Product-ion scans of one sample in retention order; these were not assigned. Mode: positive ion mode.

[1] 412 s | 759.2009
+++ (> 50 %): [184.073]
++ (10–50 %): [185.076]
+ (≤ 10 %): [125.000]

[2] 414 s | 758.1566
+++ (> 50 %): [184.073]
+ (≤ 10 %): [125.000,185.076,756.149]

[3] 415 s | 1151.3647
+++ (> 50 %): [760.583,782.564,1151.354]
++ (10–50 %): [761.589,783.565]
+ (≤ 10 %): [184.071,599.497,723.488,759.569,784.570]

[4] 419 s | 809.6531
+++ (> 50 %): [809.647]
++ (10–50 %): [184.073]
+ (≤ 10 %): [124.999,626.521,750.511,786.602,791.634,807.075]

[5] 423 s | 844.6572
+++ (> 50 %): [786.600]
++ (10–50 %): [184.073]

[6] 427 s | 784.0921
+++ (> 50 %): [184.073]
+ (≤ 10 %): [185.077]

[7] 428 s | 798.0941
+++ (> 50 %): [184.073,786.596,787.599]
++ (10–50 %): [798.089]
+ (≤ 10 %): [124.999,185.076,603.536,625.516,626.522,749.505,750.508]

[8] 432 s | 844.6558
+++ (> 50 %): [786.598]
++ (10–50 %): [184.073,844.648]

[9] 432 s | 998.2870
+++ (> 50 %): [998.285]
++ (10–50 %): [281.051,341.017,355.069,371.100,429.088,445.119,503.106,963.249]
+ (≤ 10 %): [207.032,221.083,223.063,266.998,297.081,415.035,519.137,593.156,651.142,725.161,741.194,947.222,995.100]

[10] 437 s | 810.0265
+++ (> 50 %): [184.073]
+ (≤ 10 %): [124.999,626.525,750.513,808.017]

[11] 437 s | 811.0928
+++ (> 50 %): [184.073]
+ (≤ 10 %): [124.999,185.076,786.604,787.606,808.585,809.586,811.098]

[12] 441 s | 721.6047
+++ (> 50 %): [580.536]
++ (10–50 %): [579.533]
+ (≤ 10 %): [184.073]

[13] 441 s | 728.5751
+++ (> 50 %): [337.274,392.292]
++ (10–50 %): [339.290,587.540]
+ (≤ 10 %): [294.315,307.300,390.277,460.283,466.326,710.547]

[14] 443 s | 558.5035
+++ (> 50 %): [523.471]
++ (10–50 %): [285.241,313.273,558.509]
+ (≤ 10 %): [541.482]

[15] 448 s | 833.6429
+++ (> 50 %): [833.650]
++ (10–50 %): [650.585,774.575]
+ (≤ 10 %): [830.994]

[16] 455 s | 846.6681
+++ (> 50 %): [788.615]
++ (10–50 %): [184.073]

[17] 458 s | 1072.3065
+++ (> 50 %): [1072.303]
++ (10–50 %): [281.051,341.017,355.069,371.101,429.088,445.119,503.107,1037.268]
+ (≤ 10 %): [221.084,223.064,266.998,295.103,297.082,415.035,519.137,577.124,593.158,799.179,815.205,1021.230,1068.888]

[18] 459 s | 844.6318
+++ (> 50 %): [786.598,844.623]
++ (10–50 %): [785.544]
+ (≤ 10 %): [184.073,639.569,661.552,682.627]

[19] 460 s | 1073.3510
+++ (> 50 %): [355.071,356.071,371.102,372.103,429.090,445.121,1038.274]
++ (10–50 %): [281.051,282.051,341.018,342.019,430.090,446.122,503.106,504.109,519.140,520.140]
+ (≤ 10 %): [266.999,297.083,577.122,578.125,1022.245]

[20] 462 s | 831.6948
+++ (> 50 %): [831.693]
++ (10–50 %): [184.073,773.645]
+ (≤ 10 %): [813.675]

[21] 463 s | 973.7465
+++ (> 50 %): [631.620,955.724]
++ (10–50 %): [630.610,649.634,799.664]
+ (≤ 10 %): [184.072,264.269,265.273,612.603,613.610,615.616,648.625,793.682,811.684,915.692,920.746]

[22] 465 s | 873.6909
+++ (> 50 %): [815.632]
++ (10–50 %): [184.073]
+ (≤ 10 %): [786.592,814.632]

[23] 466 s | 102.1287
+++ (> 50 %): [60.047,102.128]
++ (10–50 %): [60.083]

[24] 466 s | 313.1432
+++ (> 50 %): [91.054,149.021]
++ (10–50 %): [205.085,313.143]
+ (≤ 10 %): [121.027,239.062,296.174]

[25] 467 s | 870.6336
+++ (> 50 %): [812.613,870.635]
++ (10–50 %): [811.561]
+ (≤ 10 %): [184.072,687.569,811.623,812.674]

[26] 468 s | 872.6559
+++ (> 50 %): [814.628,872.657]
++ (10–50 %): [184.071]

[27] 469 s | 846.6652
+++ (> 50 %): [788.615]
++ (10–50 %): [184.073]
+ (≤ 10 %): [684.649,787.560]

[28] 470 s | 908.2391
+++ (> 50 %): [908.236]
++ (10–50 %): [355.071,371.100,445.121]
+ (≤ 10 %): [207.032,223.064,267.001,281.053,297.082,299.064,341.020,429.089,503.109,519.141,521.121,849.643,850.658,905.344]

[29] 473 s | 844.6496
+++ (> 50 %): [786.596]
++ (10–50 %): [184.072,844.641]
+ (≤ 10 %): [785.543]

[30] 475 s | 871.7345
+++ (> 50 %): [813.683]
++ (10–50 %): [184.073,871.735]

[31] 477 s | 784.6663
+++ (> 50 %): [766.653]
++ (10–50 %): [184.073,264.268,586.591,604.601]
+ (≤ 10 %): [236.237,588.604,622.612]

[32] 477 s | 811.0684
+++ (> 50 %): [627.587,751.575]
++ (10–50 %): [184.073,264.267,630.613,752.584,792.668,793.670]
+ (≤ 10 %): [587.601,612.608,626.578,628.583,631.612,750.574]

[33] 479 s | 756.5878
+++ (> 50 %): [756.584]
++ (10–50 %): [337.271,420.324]
+ (≤ 10 %): [184.072,263.236,322.348,335.330,339.286,365.305,369.349,392.288,460.280,494.352,615.569,697.497,738.595]

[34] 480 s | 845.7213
+++ (> 50 %): [787.664]
++ (10–50 %): [184.073]
+ (≤ 10 %): [787.591]

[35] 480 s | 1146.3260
+++ (> 50 %): [1146.323]
++ (10–50 %): [355.070,371.101,429.088,445.120,503.108,1111.288]
+ (≤ 10 %): [221.084,223.063,267.000,281.051,295.103,297.083,341.018,415.036,519.138,577.124,651.142,741.195,873.199,889.233,1095.257]

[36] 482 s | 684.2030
+++ (> 50 %): [684.202]
++ (10–50 %): [341.019,355.070,429.089]
+ (≤ 10 %): [147.066,207.032,221.083,267.000,281.053,295.104,324.983,400.984,445.119,475.006,489.057]

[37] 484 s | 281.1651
+++ (> 50 %): [149.024,150.026,151.027]
++ (10–50 %): [207.092,281.168]
+ (≤ 10 %): [94.037,121.028,123.035,205.086,206.086,221.139]

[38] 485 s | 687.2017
+++ (> 50 %): [687.194]
++ (10–50 %): [392.287,430.080,432.086]
+ (≤ 10 %): [149.025,207.034,221.085,222.081,223.078,279.158,280.155,283.045,341.027,342.024,343.013,344.013,356.062,356.078,369.339,391.287,429.083,431.082]

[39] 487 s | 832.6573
+++ (> 50 %): [832.652]
++ (10–50 %): [774.632]
+ (≤ 10 %): [184.072,359.249,387.293,472.359,533.392,612.602,649.516,651.646,652.629,652.653,652.691,669.644,670.659,691.594,773.495,773.523,774.698,797.651,803.112,827.691]

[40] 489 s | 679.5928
+++ (> 50 %): [679.587]
++ (10–50 %): [59.064]
+ (≤ 10 %): [263.240,318.259,369.346,379.285,380.274,380.294,381.304,382.306,383.304,384.330,408.323,518.417,518.433,574.501,601.513,602.493,602.529,662.463,662.531,677.438]

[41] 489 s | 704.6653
+++ (> 50 %): [704.667]
++ (10–50 %): [59.063,184.074]
+ (≤ 10 %): [135.121,161.133,185.074,189.167,207.136,217.200,262.249,317.213,317.233,318.220,335.228,336.230,369.351,369.380,370.358,585.323,686.548,686.573,686.600]

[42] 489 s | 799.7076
+++ (> 50 %): [781.672]
++ (10–50 %): [184.074,619.622]
+ (≤ 10 %): [264.270,265.274,601.611,618.620,637.630]

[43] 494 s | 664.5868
+++ (> 50 %): [629.548,664.579]
++ (10–50 %): [339.287,495.266,496.272,552.332,608.393,646.615,647.555]
+ (≤ 10 %): [165.092,219.175,264.270,337.277,341.307,363.290,365.301,367.321,439.200,440.213,551.330,607.384,616.599]

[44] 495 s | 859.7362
+++ (> 50 %): [801.682]
++ (10–50 %): [184.073,859.728]

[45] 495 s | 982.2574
+++ (> 50 %): [982.256]
++ (10–50 %): [355.069,371.100,445.119]
+ (≤ 10 %): [223.062,267.000,281.050,297.084,341.017,415.042,429.088,503.106,519.141]

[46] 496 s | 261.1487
+++ (> 50 %): [98.972,226.144]
++ (10–50 %): [140.000,143.063,158.993,159.032,201.068]
+ (≤ 10 %): [99.970,111.048]

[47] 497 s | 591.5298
+++ (> 50 %): [591.529]
++ (10–50 %): [236.233]
+ (≤ 10 %): [57.072,95.090,237.230,237.242,250.250,250.265,251.255,254.247,265.249,265.275,573.570]

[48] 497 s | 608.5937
+++ (> 50 %): [590.580]
++ (10–50 %): [236.237,250.251,608.594]
+ (≤ 10 %): [254.246,560.570,572.573]

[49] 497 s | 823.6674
+++ (> 50 %): [823.661]
++ (10–50 %): [640.597,764.589]
+ (≤ 10 %): [821.040]

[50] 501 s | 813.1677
+++ (> 50 %): [184.073,794.685,795.689]
++ (10–50 %): [264.267,614.624,632.631,633.634]
+ (≤ 10 %): [124.999,252.270,265.272,282.279,615.624,616.642,650.641,651.645,801.678,802.687]

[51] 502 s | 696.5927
+++ (> 50 %): [369.350,696.585]
++ (10–50 %): [581.538]
+ (≤ 10 %): [147.116,161.131,243.211,275.201,293.210,311.292,363.302,367.337,381.313,399.328,579.539,661.558]

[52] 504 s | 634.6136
+++ (> 50 %): [616.597]
++ (10–50 %): [262.252,634.607]
+ (≤ 10 %): [250.255,264.268,280.262,369.349,598.592,604.599]

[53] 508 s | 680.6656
+++ (> 50 %): [663.452,680.664]
++ (10–50 %): [59.063,381.299,383.314,495.262,551.326,607.388]
+ (≤ 10 %): [369.353,439.202,463.375,491.411,519.445,547.480,575.499,603.532,604.603]

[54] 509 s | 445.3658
+++ (> 50 %): [428.384,445.370]
++ (10–50 %): [165.057,185.109,341.020,427.365,428.360]
+ (≤ 10 %): [149.134,403.369,417.368]

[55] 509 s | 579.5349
+++ (> 50 %): [301.139,579.535]

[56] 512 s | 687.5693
+++ (> 50 %): [369.351,687.567]
++ (10–50 %): [319.228]
+ (≤ 10 %): [147.116,149.026,149.131,161.132,203.180,215.178,233.225,259.243,279.159,280.161,287.267,301.219,385.341,391.285,392.281,392.297,517.487,669.516,669.578]

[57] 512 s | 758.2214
+++ (> 50 %): [758.220]
++ (10–50 %): [281.050,503.104]
+ (≤ 10 %): [147.065,184.072,207.033,221.084,267.002,295.103,326.967,341.017,355.068,415.032,429.087,475.009]

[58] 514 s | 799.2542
+++ (> 50 %): [799.247]
++ (10–50 %): [184.074]
+ (≤ 10 %): [59.063,391.292,392.290,517.418,594.598,599.482,739.560,760.571,778.610,780.571,781.645,781.685,782.524,782.573]

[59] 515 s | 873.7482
+++ (> 50 %): [815.699]
++ (10–50 %): [184.073]
+ (≤ 10 %): [814.586]

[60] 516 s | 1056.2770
+++ (> 50 %): [1056.275]
++ (10–50 %): [355.070,371.101,445.119]
+ (≤ 10 %): [223.064,266.999,281.050,297.082,341.016,415.037,429.087,503.107,519.137,593.155,1052.905]

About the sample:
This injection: material: pooled human plasma standard; method: QTOF positive mode; run type: standard
Title: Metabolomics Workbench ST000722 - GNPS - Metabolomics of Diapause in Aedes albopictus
